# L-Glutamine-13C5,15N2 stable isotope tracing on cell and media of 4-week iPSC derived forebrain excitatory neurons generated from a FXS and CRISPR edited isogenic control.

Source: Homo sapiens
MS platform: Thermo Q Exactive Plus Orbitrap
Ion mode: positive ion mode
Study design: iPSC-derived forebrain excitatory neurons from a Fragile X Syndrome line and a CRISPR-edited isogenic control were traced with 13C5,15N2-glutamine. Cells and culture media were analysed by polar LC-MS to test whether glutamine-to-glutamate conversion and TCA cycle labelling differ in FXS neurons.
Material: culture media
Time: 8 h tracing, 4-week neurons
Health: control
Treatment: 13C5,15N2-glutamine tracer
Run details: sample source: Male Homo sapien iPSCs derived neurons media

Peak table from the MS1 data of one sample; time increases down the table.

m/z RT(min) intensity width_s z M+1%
450.048 7.34 1.5e5 9 - -
495.063 7.34 1.5e5 9 - -
389.056 7.34 1.5e5 9 - -
707.076 7.34 1.3e5 9 - -
395.048 7.34 1.3e5 9 - -
181.038 7.34 1.2e5 7 - -
605.064 7.34 1.1e5 7 - -
721.055 7.34 1.1e5 6 - -
607.060 7.34 9.4e4 9 - -
552.060 7.34 9.0e4 12 - -
322.107 7.34 8.9e4 12 - -
289.041 7.34 8.7e4 7 - -
344.041 7.34 8.0e4 9 - -
660.063 7.34 7.2e4 6 - -
192.087 7.34 5.2e4 19 - -
148.124 7.36 3.6e5 12 - -
111.044 7.36 1.3e5 13 - -
658.066 7.36 7.8e4 6 - -
505.048 7.36 7.1e4 7 - -
662.061 7.36 6.6e4 7 - -
251.039 7.36 6.1e4 12 - -
286.310 7.36 5.0e4 9 - -
172.043 7.36 4.7e4 12 - -
183.087 7.39 2.8e5 16 - -
129.055 7.39 1.7e5 14 - -
83.050 7.39 1.1e5 17 - -
147.065 7.39 9.6e4 13 - -
85.029 7.39 8.8e4 34 - -
113.046 7.39 8.7e4 44 - -
200.008 7.39 7.4e4 17 - -
303.090 7.39 6.2e4 10 - -
366.139 7.39 5.8e4 14 - -
178.071 7.41 6.3e5 13 - -
239.139 7.41 5.6e5 32 1 15
292.103 7.41 3.6e5 17 - -
114.055 7.41 2.3e5 47 - -
302.071 7.41 1.8e5 4 - -
311.110 7.41 1.3e5 17 - -
264.108 7.41 1.1e5 16 - -
179.068 7.41 1.0e5 12 - -
275.089 7.41 8.7e4 13 - -
383.217 7.41 7.2e4 27 - -
147.077 7.41 6.5e4 22 - -
215.103 7.41 6.0e4 20 - -
663.453 7.41 5.6e4 17 - -
97.029 7.41 5.5e4 12 - -
418.209 7.41 5.0e4 10 - -
337.161 7.43 2.6e5 7 - -
213.094 7.43 1.4e5 24 - -
347.094 7.43 1.4e5 14 - -
158.081 7.43 1.4e5 29 - -
138.055 7.43 1.4e5 33 - -
309.042 7.43 1.3e5 10 - -
140.038 7.43 1.3e5 30 - -
182.033 7.43 1.2e5 24 - -
203.049 7.43 1.2e5 10 - -
289.157 7.43 1.1e5 14 - -
236.150 7.43 1.1e5 20 - -
355.171 7.43 9.5e4 9 - -
429.208 7.43 7.9e4 9 - -
184.030 7.43 6.1e4 22 - -
121.975 7.43 6.0e4 26 - -
267.174 7.46 5.4e5 17 - -
80.948 7.46 3.0e5 34 - -
314.085 7.46 2.3e5 9 - -
174.087 7.46 2.2e5 14 - -
226.108 7.46 2.0e5 12 - -
349.118 7.46 1.5e5 17 - -
414.177 7.46 1.1e5 7 - -
82.945 7.46 1.1e5 34 - -
313.176 7.46 7.3e4 32 - -
284.197 7.48 2.0e5 10 - -
354.077 7.48 1.6e5 9 - -
592.300 7.48 1.4e5 14 - -
233.063 7.48 1.0e5 10 - -
339.264 7.48 8.6e4 6 - -
310.113 7.51 6.6e5 17 - -
393.118 7.51 3.1e5 10 - -
286.140 7.51 2.6e5 14 - -
304.100 7.51 2.5e5 13 - -
142.134 7.51 1.8e5 24 - -
428.276 7.51 1.5e5 16 - -
252.049 7.51 9.9e4 9 - -
122.097 7.51 8.2e4 27 - -
292.036 7.51 7.7e4 7 - -
146.123 7.51 7.1e4 14 - -
186.113 7.51 6.5e4 14 - -
392.120 7.51 5.5e4 6 - -
332.095 7.53 6.7e5 13 - -
260.072 7.53 3.5e5 16 - -
406.132 7.53 2.7e5 16 - -
279.159 7.53 2.1e5 21 - -
333.092 7.53 1.1e5 10 - -
177.069 7.53 9.5e4 6 - -
191.103 7.53 8.5e4 9 - -
407.129 7.53 8.3e4 7 - -
108.081 7.53 7.4e4 113 - -
293.099 7.53 7.1e4 13 - -
269.211 7.53 6.0e4 36 - -
346.125 7.53 4.7e4 13 - -
